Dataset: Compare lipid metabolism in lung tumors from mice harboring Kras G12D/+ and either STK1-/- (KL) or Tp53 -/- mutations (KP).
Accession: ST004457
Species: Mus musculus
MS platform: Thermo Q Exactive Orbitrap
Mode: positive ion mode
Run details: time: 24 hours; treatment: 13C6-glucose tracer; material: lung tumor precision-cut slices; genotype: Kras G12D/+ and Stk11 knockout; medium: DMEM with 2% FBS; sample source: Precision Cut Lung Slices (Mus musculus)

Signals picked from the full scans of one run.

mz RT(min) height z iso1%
763.567 11.36 4.1e6 - -
764.571 11.36 3.7e6 - -
762.563 11.36 3.2e6 - -
776.521 11.36 1.3e6 1 45
622.598 11.36 1.3e6 - -
553.389 11.36 9.7e5 - -
845.617 11.36 9.4e5 - -
852.596 11.36 9.3e5 1 79
851.593 11.36 8.4e5 - -
859.528 11.36 8.0e5 - -
820.549 11.36 6.8e5 - -
1553.078 11.36 6.7e5 1 113
769.587 11.36 5.5e6 1 35
662.511 11.36 2.5e6 1 42
1484.068 11.36 2.2e6 1 94
1487.078 11.36 1.7e6 1 81
1529.079 11.36 1.6e6 1 74
618.584 11.36 1.3e6 - -
1625.083 11.36 8.7e5 - -
1509.074 11.36 8.5e5 - -
810.634 11.36 8.2e5 - -
1512.092 11.36 7.9e5 - -
822.594 11.37 4.7e6 1 44
781.568 11.37 3.2e6 1 55
761.561 11.37 3.0e6 - -
795.583 11.37 2.9e6 1 37
1463.078 11.37 2.7e6 1 77
736.490 11.37 2.4e6 1 48
742.537 11.37 2.1e6 1 43
620.591 11.37 1.7e6 1 52
739.500 11.37 1.7e6 1 51
719.532 11.37 1.2e6 - -
821.530 11.37 1.1e6 - -
850.590 11.37 8.6e5 - -
1617.095 11.37 8.1e5 - -
786.506 11.37 7.1e5 - -
812.640 11.37 6.9e5 - -
1675.098 11.37 6.8e5 - -
802.557 11.38 2.8e6 1 41
933.616 11.38 2.5e6 1 49
916.589 11.38 1.6e6 1 52
1505.079 11.38 1.5e6 1 122
778.556 11.38 1.4e6 - -
838.593 11.38 1.2e6 1 60
619.588 11.38 1.0e6 - -
616.578 11.38 9.9e5 - -
658.567 11.38 9.3e5 - -
1648.079 11.38 8.9e5 1 92
1611.083 11.38 8.4e5 1 99
930.606 11.39 6.6e6 - -
913.579 11.39 4.4e6 1 56
840.555 11.39 2.9e6 - -
656.560 11.39 2.7e6 - -
797.530 11.39 1.6e6 - -
858.524 11.39 1.1e6 - -
1587.083 11.39 9.6e5 1 87
813.576 11.40 2.1e6 1 62
796.548 11.40 1.6e6 1 57
667.537 11.40 1.0e6 - -
848.582 11.40 8.6e5 - -
672.554 11.40 7.9e5 1 66
725.535 11.40 7.7e5 - -
987.905 11.40 7.3e5 - -
712.491 11.41 5.7e6 1 43
753.574 11.41 4.1e6 - -
736.583 11.41 1.2e6 - -
676.566 11.41 1.0e6 1 59
842.562 11.41 7.8e5 - -
668.541 11.41 7.4e5 - -
694.480 11.41 6.5e5 - -
750.563 11.42 6.6e6 1 45
1460.068 11.42 4.7e6 1 85
824.580 11.42 1.4e6 1 56
829.598 11.42 1.1e6 1 44
827.594 11.42 7.6e5 1 79
856.774 11.42 7.1e5 - -
826.591 11.42 7.1e5 - -
752.519 11.43 4.6e6 1 47
814.594 11.43 3.2e6 1 49
691.501 11.43 3.0e6 1 33
715.501 11.43 2.6e6 1 52
834.525 11.43 2.1e6 1 55
738.542 11.43 1.9e6 1 64
715.575 11.43 1.8e6 1 53
786.609 11.43 1.5e6 - -
772.548 11.43 1.4e6 - -
826.535 11.43 1.3e6 - -
1624.079 11.43 8.2e5 - -
1542.073 11.43 6.5e5 1 85
950.816 11.43 4.9e6 - -
591.534 11.43 2.8e6 1 37
816.556 11.43 2.2e6 1 49
932.863 11.43 1.4e6 - -
826.727 11.43 1.0e6 1 69
784.584 11.44 2.0e6 1 53
1534.084 11.44 1.6e6 1 112
534.488 11.44 1.3e6 - -
594.544 11.44 9.5e5 - -
826.696 11.44 7.6e5 - -
1600.079 11.44 6.7e5 - -
886.817 11.44 6.5e5 - -
734.568 11.44 6.5e5 - -
785.605 11.45 2.7e6 - -
862.785 11.45 1.5e6 1 60
657.564 11.45 1.0e6 - -
1449.071 11.45 9.8e5 - -
911.622 11.45 9.0e5 - -
868.605 11.45 8.0e5 - -
842.590 11.46 3.3e6 1 50
951.819 11.46 3.2e6 - -
909.616 11.46 2.0e6 - -
516.425 11.46 1.7e6 1 44
891.585 11.46 1.5e6 1 80
825.563 11.46 1.3e6 - -
858.753 11.46 1.3e6 1 65
886.785 11.46 1.1e6 - -
1255.788 11.46 9.4e5 1 86
825.693 11.46 8.8e5 - -
889.580 11.47 6.2e6 - -
811.579 11.47 3.3e6 - -
564.429 11.47 3.3e6 1 34
632.560 11.47 3.1e6 1 38
810.576 11.47 1.9e6 - -
848.610 11.47 1.3e6 1 68
733.587 11.47 1.3e6 1 45
752.727 11.47 1.2e6 1 53
794.600 11.47 1.1e6 - -
836.624 11.47 7.6e5 - -
732.582 11.47 7.1e5 - -
827.538 11.47 7.0e5 - -
796.606 11.47 6.8e5 - -
765.516 11.48 6.2e6 1 48
802.535 11.48 1.8e6 1 56
1510.084 11.48 1.7e6 1 113
927.810 11.48 1.2e6 - -
850.559 11.48 8.9e5 1 61
792.593 11.48 8.2e5 - -
746.533 11.49 1.4e6 1 49
729.574 11.49 1.3e6 - -
728.570 11.49 8.2e5 - -
789.583 11.49 7.6e5 1 60
894.600 11.50 1.9e6 1 66
646.581 11.50 1.8e6 1 59
835.621 11.50 1.5e6 - -
691.574 11.50 1.4e6 1 48
637.555 11.50 1.3e6 - -
1448.068 11.50 1.0e6 - -
688.528 11.50 1.6e6 1 39
1474.083 11.50 1.2e6 - -
1512.097 11.51 3.1e6 1 130
1516.112 11.51 2.7e6 - -
1475.086 11.51 1.8e6 1 45
897.584 11.51 1.6e6 1 54
1634.114 11.51 1.0e6 1 97
818.593 11.51 9.7e5 - -
638.558 11.51 9.0e5 - -
1479.113 11.51 8.6e5 1 78
1543.124 11.51 6.7e5 - -
741.515 11.52 6.2e6 1 43
690.543 11.52 5.8e6 1 47
681.523 11.52 3.3e6 1 37
840.565 11.52 2.5e6 - -
1426.134 11.52 1.5e6 1 84
731.669 11.52 8.4e5 - -
1518.120 11.52 8.3e5 - -
1433.105 11.53 5.4e6 1 95
711.599 11.53 3.8e6 1 51
719.626 11.53 2.6e6 - -
613.555 11.53 2.2e6 1 46
1507.119 11.53 1.7e6 1 76
636.496 11.53 1.5e6 1 42
1581.136 11.53 1.4e6 1 98
721.632 11.53 9.7e5 - -
1444.083 11.53 9.0e5 1 74
870.599 11.53 8.8e5 - -
722.636 11.53 7.5e5 - -
713.607 11.54 5.7e6 1 59
709.594 11.54 2.5e6 1 37
1442.077 11.54 1.5e6 - -
1418.179 11.54 8.5e5 - -
779.589 11.54 8.4e5 - -
712.526 11.55 5.3e6 1 42
717.514 11.55 4.0e6 - -
873.584 11.55 3.3e6 1 41
1557.135 11.55 3.3e6 1 81
729.659 11.55 1.7e6 - -
727.653 11.55 1.3e6 1 53
723.640 11.55 1.2e6 1 61
741.529 11.55 9.3e5 - -
661.527 11.56 4.9e6 1 33
1534.140 11.56 2.2e6 1 40
836.521 11.56 1.7e6 1 40
1432.182 11.56 1.7e6 1 91
579.534 11.56 1.3e6 - -
1533.134 11.56 1.3e6 - -
810.599 11.56 1.2e6 - -
776.579 11.56 1.1e6 - -
1431.178 11.56 9.4e5 - -
712.722 11.56 9.3e5 - -
1585.101 11.56 7.5e5 - -
